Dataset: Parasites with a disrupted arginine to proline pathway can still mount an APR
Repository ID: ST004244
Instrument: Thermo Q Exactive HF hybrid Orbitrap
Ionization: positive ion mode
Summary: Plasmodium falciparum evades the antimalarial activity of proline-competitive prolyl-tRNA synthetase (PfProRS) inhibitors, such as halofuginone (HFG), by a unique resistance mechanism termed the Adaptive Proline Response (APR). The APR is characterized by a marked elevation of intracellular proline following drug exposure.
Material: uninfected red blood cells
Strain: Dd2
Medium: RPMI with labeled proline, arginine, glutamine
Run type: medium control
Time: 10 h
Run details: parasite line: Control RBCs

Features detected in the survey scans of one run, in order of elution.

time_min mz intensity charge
7.31 216.085 8.8e5 -
7.32 78.173 1.3e6 -
7.32 176.066 8.7e5 -
7.32 74.096 2.4e6 -
7.32 717.589 2.1e6 1
7.32 260.124 6.0e5 1
7.33 133.105 3.1e6 -
7.33 100.076 2.0e6 -
7.33 78.285 9.9e5 -
7.33 124.087 7.2e5 -
7.33 150.058 1.4e6 -
7.34 78.173 3.8e6 -
7.34 78.174 2.2e6 -
7.34 78.285 1.6e6 -
7.34 175.891 1.0e6 -
7.34 175.894 7.5e5 2
7.34 176.142 4.6e5 -
7.35 141.000 5.8e5 -
7.35 133.105 1.1e6 -
7.36 706.581 1.8e6 1
7.36 741.529 4.0e5 1
7.36 158.027 1.4e6 1
7.36 118.065 4.4e5 -
7.36 100.076 2.3e6 -
7.36 636.422 5.5e5 1
7.36 125.000 5.4e5 -
7.36 231.116 4.9e5 -
7.36 677.558 4.0e5 -
7.37 703.536 7.7e5 -
7.37 102.128 7.9e5 -
7.37 77.949 4.3e5 -
7.38 78.285 1.2e6 -
7.38 216.085 8.2e5 -
7.39 198.185 3.2e6 -
7.39 723.540 1.8e6 1
7.39 188.071 1.2e6 -
7.39 727.561 1.2e6 -
7.39 726.057 7.4e5 -
7.39 74.096 2.6e6 -
7.39 124.087 7.5e5 1
7.40 104.107 1.2e6 -
7.40 216.085 7.1e5 -
7.41 188.071 1.2e6 1
7.41 102.128 7.9e5 -
7.41 227.955 4.1e5 -
7.41 104.107 1.8e6 1
7.41 176.066 7.0e5 1
7.42 232.115 1.5e6 1
7.42 270.129 7.4e5 -
7.42 793.543 1.3e6 -
7.42 158.027 7.2e5 -
7.43 74.096 2.4e6 -
7.43 712.543 6.3e5 1
7.43 779.527 3.9e5 1
7.44 697.524 3.8e6 1
7.44 711.540 1.5e6 -
7.44 765.511 9.3e5 1
7.44 337.113 4.4e5 -
7.45 794.546 7.3e5 1
7.45 158.960 5.1e5 -
7.45 226.971 4.6e5 -
7.45 712.042 4.1e5 -
7.46 236.071 2.5e6 1
7.46 772.854 5.2e5 -
7.47 736.856 3.7e6 1
7.47 668.869 1.6e6 1
7.47 737.358 7.9e5 2
7.47 216.923 6.4e5 -
7.47 90.730 5.1e5 -
7.47 188.089 6.0e5 -
7.48 186.222 2.7e6 -
7.48 132.003 7.4e5 -
7.48 107.727 6.1e5 -
7.48 771.351 1.1e6 2
7.48 636.880 8.0e5 -
7.48 703.364 7.7e5 -
7.48 70.540 5.4e5 -
7.48 107.728 4.7e5 -
7.48 78.094 4.5e5 -
7.50 91.980 1.4e6 -
7.50 92.981 5.3e5 -
7.51 362.939 4.0e5 -
7.53 198.185 1.9e6 -
7.53 226.959 1.5e6 -
7.53 102.128 1.1e6 -
7.53 216.923 5.6e5 -
7.54 146.092 5.5e5 -
7.54 100.076 1.5e6 -
7.55 570.316 4.5e5 1
7.57 158.027 1.1e6 -
7.58 703.574 1.3e6 1
7.58 170.100 7.9e5 -
7.58 126.137 7.3e5 -
7.58 72.081 4.5e5 -
7.58 118.086 2.4e6 -
7.58 124.087 6.5e5 -
7.59 231.116 5.3e5 -
7.59 74.096 3.1e6 -
7.60 158.027 1.3e6 -
7.60 164.930 5.9e5 -
7.60 141.000 4.7e5 -
7.60 298.024 1.7e6 1
7.60 118.123 7.0e5 -
7.60 104.107 7.0e5 -
7.61 72.081 1.2e6 1
7.61 230.037 3.9e5 -
7.62 74.096 3.2e6 -
7.62 216.923 1.1e6 -
7.62 162.050 3.6e6 -
7.62 306.075 2.3e6 1
7.62 100.076 2.2e6 -
7.62 442.049 3.9e5 1
7.63 74.096 3.7e6 -
7.63 104.107 9.6e5 -
7.63 164.930 7.8e5 -
7.63 238.088 6.3e5 -
7.63 142.948 5.6e5 -
7.63 144.982 4.3e5 -
7.64 80.131 3.1e6 -
7.65 130.159 4.5e5 -
7.65 158.027 1.1e6 -
7.65 124.087 8.6e5 1
7.65 132.102 5.4e5 -
7.65 184.108 4.0e5 1
7.66 74.096 3.8e6 -
7.66 162.050 1.4e6 -
7.67 104.107 3.4e6 -
7.67 222.149 5.2e5 1
7.68 170.100 1.5e6 -
7.68 130.159 5.5e5 1
7.68 198.185 2.9e6 -
7.68 102.128 1.2e6 -
7.68 118.123 8.1e5 -
7.68 144.982 6.7e5 -
7.68 574.384 6.1e5 1
7.69 187.225 9.8e5 -
7.69 164.930 2.2e6 -
7.69 158.027 9.3e5 -
7.70 198.185 3.1e6 -
7.70 196.170 2.4e6 1
7.70 100.076 2.3e6 -
7.70 546.353 2.1e6 1
7.70 552.402 7.4e5 1
7.70 144.982 6.5e5 -
7.70 232.917 1.6e6 -
7.70 130.159 5.4e5 -
7.71 102.128 1.1e6 -
7.71 194.115 6.9e5 -
7.71 614.339 4.2e5 1
7.72 288.289 5.0e5 1
7.72 187.225 1.1e6 -
7.72 144.982 7.2e5 -
7.72 436.879 5.9e5 -
7.72 279.093 5.8e5 -
7.72 368.892 5.3e5 -
7.73 232.917 2.8e6 1
7.73 300.904 1.5e6 1
7.73 254.899 1.4e6 -
7.73 322.886 1.4e6 1
7.73 186.912 4.9e5 -
7.73 390.874 4.2e5 -
7.73 106.086 4.2e5 -
7.74 130.159 5.1e5 -
7.74 262.906 4.5e5 -
7.74 284.888 3.9e5 -
7.74 122.925 1.7e6 -
7.75 106.951 2.4e6 -
7.75 378.900 1.7e6 1
7.75 196.878 1.4e6 -
7.75 310.912 1.2e6 1
7.75 446.887 1.2e6 1
7.75 316.878 8.5e5 -
7.75 338.860 5.9e5 -
7.75 270.873 5.4e5 -
7.75 514.875 5.0e5 -
7.75 174.938 1.9e6 1
7.75 248.891 1.5e6 -
7.75 462.861 1.2e6 1
7.75 530.849 5.0e5 -
7.75 354.834 4.1e5 -
7.76 158.922 2.0e6 -
7.76 326.886 1.7e6 1
7.76 394.873 1.6e6 1
7.76 174.896 1.5e6 -
7.76 332.852 8.7e5 -
7.76 546.823 5.8e5 -
7.76 416.813 4.1e5 -
7.76 106.951 2.5e6 -
7.76 410.847 2.2e6 1
7.76 264.865 1.3e6 -
7.76 478.835 1.3e6 1
7.76 348.826 8.9e5 -
7.76 562.796 7.6e5 -
7.76 123.928 3.9e5 -
7.77 494.809 1.9e6 1
7.77 260.897 1.8e6 1
7.77 198.876 6.7e5 -
7.77 432.787 5.5e5 -
7.77 176.894 5.0e5 -
7.77 646.757 4.8e5 1
